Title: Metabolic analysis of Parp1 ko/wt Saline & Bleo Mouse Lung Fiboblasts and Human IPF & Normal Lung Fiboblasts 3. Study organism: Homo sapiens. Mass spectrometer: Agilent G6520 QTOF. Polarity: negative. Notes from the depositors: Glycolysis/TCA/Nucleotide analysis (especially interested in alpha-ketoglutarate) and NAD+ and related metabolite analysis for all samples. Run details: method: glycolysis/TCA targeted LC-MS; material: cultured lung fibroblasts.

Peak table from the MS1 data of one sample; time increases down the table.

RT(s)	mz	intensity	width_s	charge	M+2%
428	150.934	8.9e2	39	-	-
429	248.041	1.1e3	24	-	-
429	858.971	6.4e2	7	-	-
430	199.162	9.0e2	15	-	-
431	177.040	8.7e2	41	-	-
432	209.091	1.7e3	18	-	-
432	269.243	7.6e2	16	-	-
433	305.016	1.2e3	7	-	-
433	298.997	8.2e2	36	-	-
433	968.999	6.6e2	26	-	-
434	757.978	7.3e2	41	-	-
434	317.115	7.2e2	23	-	-
435	253.137	7.6e2	11	-	-
436	208.934	6.6e2	41	-	-
436	152.937	6.5e2	12	-	-
437	307.114	6.9e2	6	-	-
438	242.216	6.0e2	29	-	-
439	994.022	7.1e2	33	-	-
439	325.015	6.2e2	12	-	-
439	709.939	6.1e2	33	-	-
440	271.087	7.3e2	33	-	-
440	417.074	6.7e2	11	-	-
441	263.051	1.1e3	19	-	-
441	180.036	6.9e2	8	-	-
442	199.006	1.6e3	33	-	-
442	305.244	7.9e2	7	-	-
442	225.081	7.1e2	32	-	-
442	201.033	6.8e2	19	-	-
442	960.986	6.1e2	28	-	-
445	307.108	1.2e3	7	-	-
445	151.044	9.1e2	7	-	-
445	227.993	6.6e2	11	-	-
446	171.101	1.2e3	18	-	-
446	214.968	7.0e2	12	-	-
447	269.246	8.0e2	41	-	-
448	840.005	6.7e2	54	-	-
450	235.176	6.7e2	10	-	-
450	279.228	6.2e2	9	-	-
451	235.179	1.2e3	15	-	-
451	248.041	1.1e3	32	-	-
451	481.957	6.7e2	11	-	-
451	138.020	6.5e2	24	-	-
452	121.033	1.2e3	47	-	-
452	136.032	7.5e2	37	-	-
452	286.105	6.9e2	14	-	-
452	269.243	6.4e2	8	-	-
452	187.099	6.1e2	12	-	-
453	152.931	8.2e2	22	-	-
453	242.173	7.5e2	9	-	-
453	387.011	7.3e2	13	-	-
454	715.972	1.6e3	7	-	-
454	357.929	1.2e3	5	-	-
454	242.175	1.1e3	15	-	-
454	935.965	1.0e3	13	-	-
454	150.933	9.8e2	21	-	-
454	347.010	9.5e2	11	-	-
454	603.960	9.2e2	6	-	-
454	305.016	9.1e2	14	-	-
454	884.008	8.3e2	51	-	-
454	469.944	6.8e2	41	-	-
454	785.975	6.2e2	15	-	-
455	203.084	1.3e3	8	-	-
455	978.977	9.9e2	145	-	-
455	357.222	8.0e2	16	-	-
455	828.989	7.4e2	22	-	-
455	968.996	6.6e2	11	-	-
455	142.019	6.4e2	10	-	-
456	158.126	1.3e3	24	-	-
457	199.167	9.3e2	4	-	-
458	156.994	6.6e2	9	-	-
459	208.073	1.4e3	19	-	-
459	279.232	6.5e2	44	-	-
460	151.047	1.1e3	9	-	-
460	113.021	9.0e2	27	-	-
460	593.977	7.5e2	85	-	-
461	129.088	1.4e3	34	-	-
461	305.246	9.7e2	32	-	-
462	209.076	6.3e2	12	-	-
462	418.104	6.2e2	21	-	-
463	757.980	7.0e2	75	-	-
464	263.052	9.0e2	6	-	-
464	181.004	6.4e2	26	-	-
465	242.013	8.4e2	17	-	-
466	289.103	1.1e3	18	-	-
467	176.987	1.4e3	27	-	-
468	215.031	1.5e3	8	-	-
468	154.946	1.3e3	48	-	-
468	387.187	6.7e2	6	-	-
469	828.986	8.2e2	46	-	-
469	309.109	7.2e2	11	-	-
469	481.963	7.1e2	28	-	-
470	311.167	1.3e3	70	-	-
470	248.044	9.3e2	14	-	-
470	269.240	8.8e2	11	-	-
470	116.926	6.8e2	14	-	-
471	856.979	1.6e3	190	-	-
471	274.047	6.0e2	6	-	-
472	150.933	9.9e2	15	-	-
472	603.952	8.0e2	8	-	-
472	1031.021	6.8e2	10	-	-
